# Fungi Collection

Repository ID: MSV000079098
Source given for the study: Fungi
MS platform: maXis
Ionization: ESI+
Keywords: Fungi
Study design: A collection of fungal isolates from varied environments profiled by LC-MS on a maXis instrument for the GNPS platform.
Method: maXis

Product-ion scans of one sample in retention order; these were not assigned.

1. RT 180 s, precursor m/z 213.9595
MZ:146.0063, rel:100.0; MZ:136.9994, rel:79.9; MZ:106.9995, rel:38.3
MZ:116.0029, rel:37.8; MZ:147.0027, rel:20.1; MZ:97.9947, rel:19.8
MZ:176.0045, rel:18.5; MZ:117.0084, rel:13.9; MZ:107.9989, rel:9.7
MZ:137.9917, rel:9.7; MZ:125.0052, rel:9.6; MZ:98.9927, rel:8.6
MZ:95.0496, rel:6.2; MZ:176.9985, rel:5.3

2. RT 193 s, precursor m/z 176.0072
MZ:146.0064, rel:100.0; MZ:107.0004, rel:96.1; MZ:116.0055, rel:80.2
MZ:136.9988, rel:78.9; MZ:97.9945, rel:40.2; MZ:147.0027, rel:28.6
MZ:125.0101, rel:18.6; MZ:107.9938, rel:14.6; MZ:118.0014, rel:9.8
MZ:137.9978, rel:9.4; MZ:117.0010, rel:7.7; MZ:98.9962, rel:6.5
MZ:101.0063, rel:6.0; MZ:108.9968, rel:6.0

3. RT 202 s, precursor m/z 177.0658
MZ:116.0054, rel:100.0; MZ:106.9996, rel:92.3; MZ:146.0060, rel:50.5
MZ:137.0005, rel:46.5; MZ:97.9953, rel:29.1; MZ:101.0000, rel:19.1
MZ:140.0047, rel:15.0; MZ:107.9960, rel:13.3; MZ:117.0047, rel:13.0
MZ:138.0002, rel:10.5; MZ:147.0038, rel:8.4; MZ:108.9935, rel:7.4
MZ:98.9920, rel:6.3; MZ:138.9931, rel:6.3

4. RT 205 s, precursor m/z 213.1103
MZ:137.0005, rel:100.0; MZ:146.0042, rel:75.8; MZ:116.0051, rel:46.2
MZ:176.0071, rel:30.5; MZ:106.9986, rel:25.3; MZ:97.9930, rel:20.8
MZ:125.0109, rel:18.3; MZ:146.9983, rel:6.6; MZ:134.9802, rel:5.5
MZ:177.0105, rel:5.4

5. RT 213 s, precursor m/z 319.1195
MZ:162.9720, rel:100.0; MZ:240.9860, rel:55.3; MZ:180.9809, rel:44.0
MZ:182.9779, rel:12.7; MZ:145.0532, rel:12.2; MZ:209.1177, rel:10.8
MZ:209.0983, rel:8.8; MZ:255.1089, rel:8.8; MZ:134.9638, rel:8.4
MZ:258.9784, rel:8.4; MZ:181.9894, rel:8.3; MZ:163.9827, rel:7.3
MZ:185.0791, rel:7.3; MZ:227.1185, rel:7.3

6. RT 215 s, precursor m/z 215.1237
MZ:146.0052, rel:100.0; MZ:136.9987, rel:71.5; MZ:116.0043, rel:48.9
MZ:106.9996, rel:34.9; MZ:97.9951, rel:16.3; MZ:147.0039, rel:10.0
MZ:177.0052, rel:8.5; MZ:176.0051, rel:8.4; MZ:117.0027, rel:7.3
MZ:169.1247, rel:5.6; MZ:137.9931, rel:5.2; MZ:125.0127, rel:5.0
MZ:98.9866, rel:4.7; MZ:197.1153, rel:4.5

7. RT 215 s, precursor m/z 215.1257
MZ:137.0000, rel:100.0; MZ:146.0065, rel:74.1; MZ:116.0050, rel:55.7
MZ:147.0065, rel:37.0; MZ:107.0000, rel:34.1; MZ:138.0006, rel:26.4
MZ:176.0059, rel:21.1; MZ:97.9911, rel:18.8; MZ:176.9985, rel:16.0
MZ:197.1171, rel:10.0; MZ:140.0038, rel:9.0; MZ:138.9942, rel:8.9
MZ:117.0039, rel:8.4; MZ:125.0097, rel:7.9

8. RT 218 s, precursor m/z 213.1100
MZ:146.0062, rel:100.0; MZ:137.0004, rel:56.9; MZ:116.0052, rel:38.5
MZ:176.0072, rel:32.3; MZ:213.1136, rel:18.8; MZ:106.9987, rel:16.8
MZ:97.9945, rel:12.1; MZ:125.0150, rel:10.4; MZ:179.1083, rel:8.9
MZ:117.0020, rel:7.9; MZ:137.9928, rel:7.9; MZ:165.0717, rel:7.5
MZ:124.9988, rel:6.8; MZ:153.1338, rel:6.0

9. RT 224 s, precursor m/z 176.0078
MZ:146.0069, rel:100.0; MZ:116.0056, rel:90.1; MZ:107.0002, rel:81.0
MZ:136.9997, rel:72.1; MZ:97.9944, rel:38.7; MZ:137.9981, rel:21.5
MZ:147.0010, rel:13.2; MZ:125.0093, rel:12.3; MZ:107.9951, rel:11.5
MZ:108.9945, rel:11.0; MZ:101.0042, rel:9.5; MZ:99.9909, rel:5.2
MZ:109.9904, rel:5.2; MZ:117.0046, rel:5.0

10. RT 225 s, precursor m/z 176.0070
MZ:116.0050, rel:100.0; MZ:106.9997, rel:68.2; MZ:146.0057, rel:57.1
MZ:136.9995, rel:48.0; MZ:97.9939, rel:46.4; MZ:125.0062, rel:19.8
MZ:117.0033, rel:11.4; MZ:148.0048, rel:9.8; MZ:147.0015, rel:8.9
MZ:138.0004, rel:8.3; MZ:98.9913, rel:7.4; MZ:107.9983, rel:7.3
MZ:108.9927, rel:5.7; MZ:138.9963, rel:5.2

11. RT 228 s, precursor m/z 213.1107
MZ:146.0064, rel:100.0; MZ:116.0046, rel:72.9; MZ:137.0009, rel:71.5
MZ:213.1117, rel:59.4; MZ:107.0004, rel:37.7; MZ:97.9981, rel:24.8
MZ:176.0050, rel:18.8; MZ:111.0439, rel:11.6; MZ:125.0017, rel:9.4
MZ:167.1035, rel:6.1; MZ:156.0357, rel:6.0; MZ:136.8778, rel:5.9
MZ:195.0990, rel:5.0; MZ:117.0078, rel:4.9

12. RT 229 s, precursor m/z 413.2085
MZ:413.2111, rel:100.0; MZ:338.0944, rel:16.1; MZ:257.9790, rel:8.9
MZ:357.0500, rel:5.7; MZ:179.9535, rel:5.4; MZ:393.1482, rel:5.3
MZ:197.9721, rel:5.3; MZ:247.0752, rel:5.3; MZ:337.2479, rel:5.3
